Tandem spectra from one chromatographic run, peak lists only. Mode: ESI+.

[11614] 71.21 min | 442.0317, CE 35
Product m/z;abundance
237.0918;33
253.1656;26
281.1003;23
291.1532;21
295.3308;35
309.2455;27
327.0223;33
369.3225;24
379.2181;36
381.2728;27
383.3113;63
397.4466;27
401.4296;64
405.1534;26
407.4290;26
419.1997;36
423.4189;100
424.7177;93

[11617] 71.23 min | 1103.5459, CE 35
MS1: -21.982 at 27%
Product m/z;abundance
775.3296;4
793.4673;44
810.9669;6
811.6438;6
865.6013;5
905.5938;6
923.3379;15
941.2936;100
942.0123;3
955.3145;22
973.1589;8
1085.0603;2

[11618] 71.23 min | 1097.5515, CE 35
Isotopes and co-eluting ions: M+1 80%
Product m/z;abundance
773.2949;21
774.3639;52
816.3542;4
882.5084;6
899.2921;2
900.3862;5
918.2953;4
935.6769;33
936.3370;100
978.5502;2
1044.3809;5
1062.3877;6
1080.5980;4

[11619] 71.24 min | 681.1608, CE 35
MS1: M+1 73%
Product m/z;abundance
286.1881;7
301.1452;100
389.8456;3
433.2097;7
452.2365;5
463.2266;11
517.0460;3
549.0125;47
551.1270;4
568.0989;3
592.7936;4
595.1054;3
599.1508;3
621.5410;4
635.3138;3
645.9959;4
657.8281;8
662.5403;5

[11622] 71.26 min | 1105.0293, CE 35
Product m/z;abundance
596.6940;3
776.2010;4
793.3085;13
794.3263;27
795.2195;8
811.1138;4
812.3164;12
888.4512;3
906.2974;8
907.3649;3
923.6661;6
924.4414;18
941.5596;17
942.4158;100
956.5303;8
1020.4402;5
1028.4419;4
1086.3031;17

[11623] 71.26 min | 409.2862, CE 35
Product m/z;abundance
170.0571;4
209.1152;7
237.0732;10
239.1981;5
249.1741;4
251.0938;5
273.1478;4
309.3328;7
312.8795;4
321.1198;16
349.3325;15
351.1670;14
368.0307;5
373.4482;7
390.3170;28
391.2603;100
392.4252;5
400.7991;10

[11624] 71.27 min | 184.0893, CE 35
Product m/z;abundance
69.0262;5
100.0874;4
111.9337;8
130.0332;9
137.9309;4
139.9379;3
141.9088;8
142.9686;16
148.0103;47
156.1367;3
166.0344;100

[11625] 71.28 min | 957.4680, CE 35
Product m/z;abundance
673.3842;11
705.4643;12
777.4272;12
795.3452;100
903.4175;3
921.6036;9
939.3384;5

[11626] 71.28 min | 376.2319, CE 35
Product m/z;abundance
122.9935;14
164.8986;12
178.2302;12
181.1059;14
267.0535;12
269.2647;13
293.1432;12
307.1600;13
318.2042;9
327.0632;13
328.2437;19
330.2341;17
334.6644;16
341.2523;54
346.0621;15
352.8266;9
358.2301;100
359.1207;92

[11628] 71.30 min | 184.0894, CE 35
Product m/z;abundance
123.0479;3
124.0590;4
130.0392;12
138.0167;7
140.0731;3
141.9182;10
142.9450;15
147.9541;51
156.0873;3
165.9971;100

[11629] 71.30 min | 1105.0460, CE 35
Product m/z;abundance
497.5584;3
793.8859;24
794.5570;16
811.4873;3
812.4058;17
866.2567;6
906.3033;11
924.3828;14
941.6515;13
942.3917;100
956.4022;12
974.2480;3
1016.4586;8
1028.4469;5
1051.1838;7
1070.9969;5
1086.3477;18
1090.1168;3

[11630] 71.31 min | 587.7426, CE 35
Product m/z;abundance
283.2540;7
305.1378;17
345.2091;6
359.3134;5
361.3101;4
369.2153;6
387.2505;5
405.2257;100
406.2554;32
407.3132;7
514.3080;7
515.3482;9
525.2789;6
543.2404;10
559.3168;14
569.2903;29
570.2751;9
572.3218;8

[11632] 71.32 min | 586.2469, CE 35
Product m/z;abundance
283.2047;8
305.2801;19
345.1992;9
369.3013;8
404.1369;32
405.2086;100
406.2573;13
513.2316;11
514.2838;15
525.2858;8
543.4493;13
551.2947;8
558.3652;10
559.3928;18
568.1858;13
569.3729;36
571.2783;14
572.2194;12

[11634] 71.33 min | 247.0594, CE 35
Product m/z;abundance
217.0748;3
229.0819;4
232.0637;100

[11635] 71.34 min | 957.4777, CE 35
Product m/z;abundance
673.3339;8
687.3398;3
705.4933;13
759.2792;5
777.4551;9
795.2873;100
819.4401;4
867.2177;2
903.5163;6
921.5634;7
939.3557;3

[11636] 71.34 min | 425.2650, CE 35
Product m/z;abundance
147.0537;10
165.0804;11
195.0183;16
225.2205;16
255.3074;14
293.2929;25
295.1459;23
307.3279;20
327.3677;15
331.1685;13
337.3374;12
351.3430;11
365.3372;29
377.3640;14
379.2841;30
394.3008;14
407.2674;100
410.0591;35

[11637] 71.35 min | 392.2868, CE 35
Product m/z;abundance
115.0464;8
148.9208;100
150.0835;39
159.0344;6
166.8771;9
167.9158;9
260.2245;5
261.7088;16
278.9366;19
279.8816;21
288.2330;6
333.0644;6
335.3429;5
344.3943;7
347.0210;9
356.1655;10
374.0898;37
375.2102;24

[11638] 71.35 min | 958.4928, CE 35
Product m/z;abundance
656.3530;3
674.4238;8
705.5988;8
706.4868;12
777.2780;2
778.3450;7
795.4421;26
796.3940;100
838.5181;3
904.3175;4
940.7918;6

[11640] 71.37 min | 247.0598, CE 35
Product m/z;abundance
217.0328;3
229.1473;3
231.9783;100

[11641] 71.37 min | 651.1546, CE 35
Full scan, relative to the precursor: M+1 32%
Product m/z;abundance
271.0878;96
272.1554;100
403.1962;3
519.0960;27
520.0798;86
565.3495;11
566.2553;9
608.2707;3
634.3801;8
643.1702;2

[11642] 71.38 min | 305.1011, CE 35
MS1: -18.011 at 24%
Product m/z;abundance
203.0063;100
287.0891;3

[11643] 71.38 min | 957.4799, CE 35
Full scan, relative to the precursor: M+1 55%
Product m/z;abundance
673.4343;6
687.3647;3
705.3661;11
759.4586;3
777.2254;8
795.3286;100
867.4133;2
903.5294;4
921.4559;3
939.4532;2

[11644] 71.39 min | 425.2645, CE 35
Product m/z;abundance
193.0953;15
227.0013;15
237.0816;23
292.9484;13
295.0895;27
311.2599;14
316.2939;15
322.9517;12
333.7725;17
337.2037;13
349.3042;14
351.1047;28
357.0690;16
364.9893;66
367.2301;51
383.1855;18
407.3077;100
408.4488;14

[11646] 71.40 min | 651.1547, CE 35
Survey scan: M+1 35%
Product m/z;abundance
192.9254;2
271.0950;91
272.0840;81
313.9983;4
404.2298;3
432.8597;3
476.1541;4
518.9991;20
520.0877;100
521.2713;3
566.0583;8
634.3276;3

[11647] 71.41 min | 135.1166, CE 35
Product m/z;abundance
78.9486;2
92.9725;28
106.9642;100
118.9934;11

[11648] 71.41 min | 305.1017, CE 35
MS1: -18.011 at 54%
Product m/z;abundance
203.0133;100
287.0673;3

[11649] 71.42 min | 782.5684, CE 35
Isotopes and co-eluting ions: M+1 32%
Product m/z;abundance
271.1860;50
403.1295;32
502.4561;35
519.1890;84
521.5923;23
529.4392;19
565.2690;21
607.1261;34
609.4759;28
613.6161;18
615.2125;28
619.4109;26
633.4230;19
651.1407;100
681.6179;16
723.4891;21
753.9374;16
765.3024;59

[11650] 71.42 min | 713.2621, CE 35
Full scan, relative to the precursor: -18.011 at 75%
Product m/z;abundance
265.3329;47
284.9376;30
320.9465;43
326.3967;25
363.2205;38
475.1251;27
501.2310;32
519.2100;42
541.3591;31
550.3212;34
581.0306;24
589.4131;25
600.7895;63
621.4483;27
623.4608;25
624.8723;34
632.1993;26
694.8120;100

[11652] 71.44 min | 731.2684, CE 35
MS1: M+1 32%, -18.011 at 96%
Product m/z;abundance
327.0842;16
368.9863;22
490.4537;18
513.4703;18
517.7491;17
539.5291;11
569.3462;100
581.0975;10
644.7888;11
650.1024;15
677.1373;20
686.2358;12
693.4435;13
703.3578;11
704.7434;13
705.9068;13
711.5703;14
713.2752;18

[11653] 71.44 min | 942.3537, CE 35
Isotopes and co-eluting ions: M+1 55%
Product m/z;abundance
397.2287;16
477.2236;15
579.1472;16
617.1946;13
695.9633;11
762.3861;20
780.4426;100
810.2199;12
906.5869;42

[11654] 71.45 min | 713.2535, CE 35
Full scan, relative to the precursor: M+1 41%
Product m/z;abundance
255.0209;18
271.1336;23
289.1380;38
297.0068;17
311.0347;16
315.0302;42
321.3265;28
341.0952;58
381.4233;17
439.3181;18
519.1243;30
543.3845;17
564.9166;34
571.0293;22
586.6786;17
600.5390;61
682.9536;17
695.1309;100

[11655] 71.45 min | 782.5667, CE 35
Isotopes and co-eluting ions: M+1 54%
Product m/z;abundance
271.0562;47
297.2189;19
322.8138;53
325.7314;23
356.3143;19
403.2680;70
519.1545;35
581.4346;15
613.2414;16
651.0254;100
693.2741;18
702.4509;25
725.2780;16
739.2885;18
747.2697;59
748.3245;25
764.8186;38
766.7836;21

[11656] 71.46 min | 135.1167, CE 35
Product m/z;abundance
78.9431;2
92.9190;29
106.9277;100
119.0490;10

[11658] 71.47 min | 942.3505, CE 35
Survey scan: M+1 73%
Product m/z;abundance
364.2961;6
482.9756;11
486.5131;16
590.3187;6
597.6891;6
665.3925;22
690.5291;15
691.4781;13
780.6452;100
924.6776;5

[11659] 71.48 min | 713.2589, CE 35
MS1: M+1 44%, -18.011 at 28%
Product m/z;abundance
309.1426;25
321.1981;60
323.2614;100
341.0140;43
387.4696;25
407.2155;31
467.1832;26
471.2347;29
506.8091;39
509.1279;26
518.9522;67
533.1262;27
541.2116;34
600.5512;78
674.8176;27
681.6990;30
689.0209;30
695.2493;72

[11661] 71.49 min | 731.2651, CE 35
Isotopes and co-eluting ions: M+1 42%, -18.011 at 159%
Product m/z;abundance
271.2144;15
297.0219;15
337.1349;22
351.2919;13
393.1918;10
439.1156;12
468.1556;8
551.1603;22
569.3436;100
581.2852;11
587.1332;14
619.7322;9
627.4577;9
632.6208;18
651.2136;10
682.0587;9
713.2725;39
722.0723;24

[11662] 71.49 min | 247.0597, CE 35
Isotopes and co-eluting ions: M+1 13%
Product m/z;abundance
218.0905;4
232.1433;38
233.0196;100

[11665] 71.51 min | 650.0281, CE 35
Product m/z;abundance
228.8723;13
392.4639;8
425.2396;83
426.1588;17
437.2915;100
440.4526;8
443.4206;12
450.2974;8
453.3328;40
465.4300;27
487.3461;13
501.4200;11
517.5002;8
519.2841;8
526.2554;16
575.2217;8
631.2927;39
632.2635;12

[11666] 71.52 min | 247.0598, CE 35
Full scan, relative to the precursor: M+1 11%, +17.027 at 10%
Product m/z;abundance
218.0594;3
232.0236;36
233.0122;100

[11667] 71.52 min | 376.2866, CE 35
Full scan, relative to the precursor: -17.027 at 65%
Product m/z;abundance
131.1023;13
133.0239;15
137.0780;16
201.0616;17
205.2472;17
225.0527;13
252.1516;43
253.1332;14
272.9419;14
291.2796;23
313.3163;42
315.0621;14
319.1964;49
341.0062;42
345.9012;14
357.3427;44
358.2955;100
359.2649;96

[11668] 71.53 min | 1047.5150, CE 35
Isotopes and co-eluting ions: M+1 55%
Product m/z;abundance
311.1014;46
489.5085;14
539.6083;10
557.5991;6
693.2969;9
719.4996;6
737.4598;29
755.3539;9
849.3069;10
867.3741;38
881.5004;14
884.0431;11
885.3214;100
899.3878;8
917.1848;38
971.2966;13
1011.4735;10
1029.4407;45

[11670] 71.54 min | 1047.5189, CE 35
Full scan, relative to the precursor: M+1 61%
Product m/z;abundance
310.3486;6
311.1326;37
489.4487;11
557.4530;12
719.3568;9
737.3757;8
755.2606;19
791.1512;7
849.1720;11
867.2864;42
885.2190;100
899.2726;8
917.4153;27
918.3943;6
961.1357;7
971.4730;13
1011.3704;10
1029.3834;56

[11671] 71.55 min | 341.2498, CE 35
Product m/z;abundance
109.0794;3
121.0500;3
135.0311;4
146.9407;3
149.0428;2
160.9487;2
245.1881;2
247.3128;6
271.0750;2
299.1926;3
305.3724;5
313.2563;3
323.2587;100

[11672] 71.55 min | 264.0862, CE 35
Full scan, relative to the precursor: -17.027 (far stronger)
Product m/z;abundance
94.8869;11
123.1443;50
149.0824;14
163.1136;9
164.0216;13
171.8428;12
180.1066;9
190.2394;9
193.0011;29
204.2171;34
205.0110;28
209.0271;12
217.8769;39
221.2400;9
236.0618;70
244.9924;14
246.0569;100
248.1915;13

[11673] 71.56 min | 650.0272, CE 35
Product m/z;abundance
270.9809;37
388.3945;13
425.2963;95
426.1012;17
437.2657;100
438.1539;16
453.3250;34
465.3352;45
475.2256;12
487.3619;13
501.4413;15
520.3524;18
575.2713;18
586.9758;13
591.0535;24
603.4247;12
631.2962;58
632.3120;17

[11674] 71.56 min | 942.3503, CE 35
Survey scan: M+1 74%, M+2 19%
Product m/z;abundance
579.5131;8
691.2796;5
695.4695;5
696.7295;8
700.9023;5
763.6956;25
781.2641;100
805.2043;19
809.4449;8
813.3568;13
817.6158;18
853.0735;17
855.8446;5
861.8868;8
871.5148;9
892.6598;20
906.4542;7
907.5807;23

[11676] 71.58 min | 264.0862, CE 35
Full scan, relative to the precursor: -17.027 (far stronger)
Product m/z;abundance
80.9669;13
95.0740;14
122.1229;12
157.0998;34
159.0836;16
204.0879;18
205.0825;40
206.9090;19
218.2346;45
219.0269;11
221.0856;16
222.0661;17
227.1044;12
228.2130;86
235.9131;54
246.1465;100
247.0686;32
248.9355;19

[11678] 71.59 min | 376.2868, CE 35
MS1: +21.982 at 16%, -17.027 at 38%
Product m/z;abundance
152.9889;9
156.9549;17
165.2109;8
193.0951;10
252.7730;23
297.9913;12
301.9969;7
315.1731;6
316.1057;16
319.2574;10
327.3436;21
332.2237;12
339.8275;11
341.1393;29
344.2852;7
355.1199;9
358.3938;100
359.4121;15

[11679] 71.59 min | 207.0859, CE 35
Product m/z;abundance
88.9684;19
111.0824;15
123.0547;10
128.9429;26
132.9213;43
144.9813;27
146.9083;28
149.0167;7
151.0458;83
161.0351;6
163.0320;6
165.0263;8
174.9637;13
176.0591;75
177.0804;23
179.1223;19
189.0913;100
192.1025;14

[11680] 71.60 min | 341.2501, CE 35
Product m/z;abundance
121.0819;3
135.0681;3
149.0532;2
247.2219;4
299.1206;2
305.2534;3
323.2164;100

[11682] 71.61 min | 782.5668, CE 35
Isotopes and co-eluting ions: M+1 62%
Product m/z;abundance
323.2304;28
401.1882;64
433.0806;27
488.7028;36
502.4382;69
520.3072;47
521.4760;52
524.2225;39
527.0798;33
578.4162;100
649.7429;51
650.5335;47
674.3705;28
713.1340;34
732.9404;25
744.2684;30
763.8263;39
767.3441;95

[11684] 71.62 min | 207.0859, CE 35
Product m/z;abundance
68.9101;7
88.9525;14
111.0545;7
122.8924;6
128.9669;33
132.9379;40
145.0813;28
146.9261;20
149.0494;6
150.9813;87
160.9928;5
165.0599;6
175.1340;11
176.0509;60
177.0806;13
179.0505;17
189.0381;100
192.0981;13

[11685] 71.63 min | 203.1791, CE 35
Product m/z;abundance
80.9741;7
95.0160;18
104.9763;12
107.0570;6
109.0691;10
119.0965;16
120.9598;9
133.1201;48
135.0739;2
147.0306;100
161.0672;21
175.0509;32
185.0326;5

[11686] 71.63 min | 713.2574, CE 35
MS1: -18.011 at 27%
Product m/z;abundance
290.9775;49
309.1401;100
324.3023;28
366.1627;33
399.2693;24
406.1130;33
440.2977;30
453.4191;26
455.3625;45
463.4096;27
497.3939;39
540.5657;37
551.3095;45
589.3793;39
600.5538;25
607.7021;25
623.2348;45
695.5440;39

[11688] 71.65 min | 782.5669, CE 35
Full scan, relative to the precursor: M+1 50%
Product m/z;abundance
261.2642;47
282.2607;26
350.0903;18
393.2134;18
401.3070;66
402.2109;100
502.3004;27
509.4162;31
520.1586;29
571.1927;22
582.6214;27
599.7321;25
616.2900;21
624.5204;40
708.1442;79
738.5130;43
764.7020;62
773.9481;19

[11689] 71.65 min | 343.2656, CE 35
Product m/z;abundance
307.2194;5
325.2073;100

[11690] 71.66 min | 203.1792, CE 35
Product m/z;abundance
81.0399;7
95.0013;15
104.9316;8
107.0654;6
109.0644;12
119.0430;14
121.0637;8
123.1014;4
133.0763;44
147.1257;100
161.0859;25
174.1057;3
175.0391;31
185.1189;4

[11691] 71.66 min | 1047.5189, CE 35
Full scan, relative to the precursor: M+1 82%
Product m/z;abundance
311.1626;38
502.5338;6
508.4987;10
540.5697;7
558.4930;11
720.3588;6
756.3810;17
850.5364;7
856.4902;10
868.3074;22
882.4069;7
886.2562;100
918.1998;13
928.3290;8
972.3306;8
976.6320;7
1012.5404;10
1030.2480;36

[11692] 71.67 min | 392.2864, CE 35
Product m/z;abundance
121.0255;9
133.1353;5
148.9000;100
150.0681;48
151.0740;8
166.9119;26
167.9617;8
175.0247;7
217.0147;6
246.1250;7
260.1936;11
278.9176;21
280.0800;5
329.2241;5
349.0255;11
357.0763;7
374.0576;32
383.3509;9

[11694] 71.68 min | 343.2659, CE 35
Product m/z;abundance
307.1477;3
325.2610;100

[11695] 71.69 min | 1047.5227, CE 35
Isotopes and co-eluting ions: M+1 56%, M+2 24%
Product m/z;abundance
311.2216;76
490.2361;33
557.6919;26
680.1953;11
720.1775;14
737.1019;15
738.6658;31
755.1457;16
756.2676;58
850.2458;13
868.2974;56
882.0029;13
884.9966;23
886.3906;100
918.0148;27
918.6246;28
1030.2948;91
1031.2190;11

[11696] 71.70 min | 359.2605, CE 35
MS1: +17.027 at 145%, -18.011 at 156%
Product m/z;abundance
106.0108;6
165.0779;2
201.1416;3
234.8353;2
241.1336;2
242.7757;2
250.9909;7
255.2081;2
287.3216;8
298.3273;4
299.1856;6
323.3236;8
341.3896;100
351.4211;7
352.1015;10
352.7711;4

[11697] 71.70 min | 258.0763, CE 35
Product m/z;abundance
123.8556;14
127.0556;19
150.0556;25
161.0928;17
162.8756;16
163.9713;14
178.9624;19
182.8497;16
197.2095;17
202.1803;24
212.1725;30
214.0322;21
216.2074;14
229.0982;18
237.0409;42
239.2785;86
240.2281;100
251.1185;12

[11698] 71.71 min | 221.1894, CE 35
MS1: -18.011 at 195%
Product m/z;abundance
122.9849;13
133.1332;4
147.0060;3
160.9194;3
163.0991;2
175.0564;5
177.1522;4
179.1272;3
193.1645;100
203.1188;46
206.0609;3

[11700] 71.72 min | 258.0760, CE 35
Product m/z;abundance
76.8883;27
131.1349;17
135.0972;14
153.0250;17
173.1980;15
178.1860;11
194.0424;19
202.1983;15
211.1174;11
212.1836;14
222.2811;22
228.2091;13
230.1934;13
237.1516;18
239.1682;97
240.1462;100
241.1505;15
251.1621;19

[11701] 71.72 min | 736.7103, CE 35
Product m/z;abundance
271.0590;100
279.0334;20
313.3463;27
359.0043;40
371.1484;22
394.3376;22
420.2265;28
426.3665;29
433.0023;25
465.3622;65
513.1697;22
519.2719;78
520.5914;21
587.6956;19
602.2545;28
636.7141;24
651.0859;20
682.8708;46

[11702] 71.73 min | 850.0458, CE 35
Product m/z;abundance
235.7329;34
253.1032;19
271.1810;27
357.2928;30
485.4175;38
585.3690;18
591.3317;28
600.5560;60
669.2092;37
693.4972;30
705.7228;34
713.9119;37
741.1786;43
746.5530;29
776.5572;27
804.8058;42
805.6033;31
832.2477;100

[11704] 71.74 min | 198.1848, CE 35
Product m/z;abundance
66.9990;23
68.9806;46
78.9860;23
80.9484;80
83.0207;100
86.0307;26
92.8676;53
94.9866;54
97.0494;94
100.0007;27
106.9473;70
110.9053;62
114.0557;33
121.0380;48
125.0335;26
128.0770;44
135.0650;23
156.2045;21

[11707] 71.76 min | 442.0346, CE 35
Product m/z;abundance
196.8400;50
269.2536;62
301.1042;27
310.7664;47
311.3867;46
353.1742;51
365.2965;35
367.1804;33
368.1472;77
381.3136;100
382.3044;55
383.2701;46
393.1138;36
395.1084;32
396.2844;67
401.1153;30
411.3216;31
424.3779;98

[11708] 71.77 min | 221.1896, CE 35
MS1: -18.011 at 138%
Product m/z;abundance
105.0121;3
118.9218;2
123.0545;7
133.1208;2
147.0674;3
161.1581;5
175.0128;5
177.1557;3
179.1136;2
185.0391;2
193.0988;100
203.0423;41

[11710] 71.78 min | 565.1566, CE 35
Product m/z;abundance
271.1628;100
401.2329;16
403.3219;3
433.0558;52
482.8542;3
546.3471;9
547.2901;7

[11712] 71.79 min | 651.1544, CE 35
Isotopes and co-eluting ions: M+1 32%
Product m/z;abundance
271.0947;100
403.2056;2
433.1174;5
475.1232;3
519.0704;67
565.0787;7

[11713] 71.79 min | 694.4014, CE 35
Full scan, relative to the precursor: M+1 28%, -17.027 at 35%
Product m/z;abundance
271.0885;69
272.1722;38
353.4178;100
453.3226;91
457.2257;40
478.5032;56
481.8878;50
486.4114;60
497.1270;38
520.1702;41
531.5474;92
560.5291;41
601.9805;45
605.4483;51
636.5544;47
653.2485;37
675.9645;52
676.9440;55

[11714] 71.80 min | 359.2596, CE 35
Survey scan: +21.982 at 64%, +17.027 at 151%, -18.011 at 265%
Product m/z;abundance
105.9279;3
251.2211;7
252.1185;6
252.8712;2
271.1649;3
296.3216;2
313.1733;5
314.3410;6
340.3382;100
341.3213;70
352.2036;11

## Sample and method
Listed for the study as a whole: Petroselinum crispum, blank sample
Acquired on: LTQ-FT (Thermo Fisher Scientific)
This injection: cultivar: Paramount; treatment: greenhouse grown, 15N labeled; tissue: shoot; organism: Petroselinum crispum
Project: LC-MS analysis of parsley
